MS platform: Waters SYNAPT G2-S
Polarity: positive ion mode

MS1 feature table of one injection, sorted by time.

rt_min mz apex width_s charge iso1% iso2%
0.35 142.966 5.4e2 5 - - -
0.35 114.966 5.2e2 10 - - -
0.38 201.886 5.2e2 4 - - -
0.95 84.960 2.1e3 9 - - -
0.95 110.008 8.2e2 7 - - -
0.95 136.931 5.2e2 9 - - -
1.00 214.916 1.3e3 8 - - -
1.00 230.888 8.5e2 13 - - -
1.03 240.999 7.4e2 5 - - -
1.05 188.986 5.9e2 6 - - -
1.05 163.056 5.8e2 6 - - -
1.05 204.959 5.2e2 5 - - -
1.05 285.100 7.7e2 7 - - -
1.05 136.973 6.4e2 6 - - -
1.20 191.940 6.5e2 15 - - -
1.21 209.926 5.7e2 11 - - -
1.24 195.911 5.2e2 23 - - -
1.35 127.979 5.2e2 20 - - -
1.38 139.987 6.7e2 34 - - -
1.44 280.095 5.9e2 15 - - -
1.76 246.860 5.4e2 8 - - -
1.77 136.931 5.5e2 23 - - -
2.06 139.988 6.4e2 8 - - -
2.24 193.929 6.1e2 58 - - -
2.45 280.096 6.0e2 36 - - -
3.39 230.890 6.4e2 3 - - -
3.67 136.931 5.7e2 3 - - -
3.80 194.117 6.3e2 5 1 19 -
4.29 173.078 6.2e2 11 - - -
4.42 280.095 6.2e2 7 - - -
4.73 268.908 5.6e2 2 - - -
4.78 217.104 2.1e3 32 - - -
4.86 141.958 1.4e3 61 - - -
4.97 157.083 8.5e2 12 - - -
5.01 227.081 1.8e3 11 1 16 -
5.01 128.070 6.5e2 5 - - -
5.02 205.100 8.1e2 11 - - -
5.18 219.053 7.3e2 17 1 19 -
5.34 261.129 9.5e2 17 - - -
5.53 280.095 6.4e2 17 - - -
5.55 158.096 5.6e2 15 1 20 -
5.75 130.966 5.4e2 9 - - -
5.75 151.921 5.1e2 5 - - -
5.95 209.926 5.5e2 14 - - -
6.03 231.119 5.4e2 10 - - -
6.05 130.966 5.3e2 13 - - -
6.20 280.093 6.9e2 3 - - -
6.26 213.109 1.1e3 13 - - -
6.42 213.108 7.5e2 13 - - -
6.43 215.124 6.6e3 26 1 12 -
6.57 241.882 5.3e2 18 - - -
6.67 98.961 1.4e3 62 - - -
6.69 339.134 8.9e2 8 - - -
6.73 279.092 3.0e3 392 - - -
6.73 317.151 2.6e3 13 1 14 -
6.76 141.958 1.1e3 71 - - -
6.77 195.911 6.2e2 38 - - -
6.78 137.987 2.0e3 155 - - -
6.87 506.620 6.5e2 5 - - -
6.88 190.931 5.9e2 8 - - -
6.93 280.095 6.6e2 26 - - -
6.95 100.957 5.6e2 19 - - -
7.03 130.966 6.8e2 13 - - -
7.04 96.961 5.0e3 176 - - -
7.07 139.987 1.1e3 69 - - -
7.11 195.912 6.3e2 7 - - -
7.15 812.239 1.5e3 8 - - -
7.18 812.406 7.0e2 5 - - -
7.19 844.449 1.2e3 6 - - -
7.19 831.090 9.6e2 7 - - -
7.24 182.190 7.6e3 9 1 12 -
7.26 738.773 7.1e2 6 - - -
7.28 657.022 1.5e3 4 - - -
7.32 738.889 1.4e3 14 - - -
7.32 844.455 9.1e2 9 - - -
7.38 357.143 1.2e3 8 - - -
7.45 273.165 5.8e3 20 - - -
7.45 217.105 1.6e3 14 - - -
7.47 239.088 2.6e3 18 - - -
7.54 841.385 1.3e4 23 - - -
7.54 753.027 9.1e3 19 - - -
7.54 793.694 6.0e3 29 - - -
7.54 892.843 4.6e3 15 - - -
7.54 841.091 4.0e3 14 - - -
7.54 1021.892 3.8e3 14 - - -
7.54 714.327 2.0e3 12 - - -
7.54 839.030 1.7e3 9 - - -
7.60 893.905 2.0e4 15 - - -
7.60 841.325 1.9e4 14 - - -
7.60 893.845 1.8e4 17 - - -
7.60 894.094 1.7e4 17 - - -
7.60 953.434 1.7e4 15 - - -
7.60 894.032 1.6e4 15 - - -
7.60 841.264 1.5e4 17 - - -
7.60 893.970 1.5e4 18 - - -
7.60 841.443 1.5e4 19 1 16 -
7.60 841.502 1.4e4 17 - - -
7.60 794.750 1.4e4 12 - - -
7.60 794.640 1.4e4 12 - - -
7.60 893.781 1.4e4 17 - - -
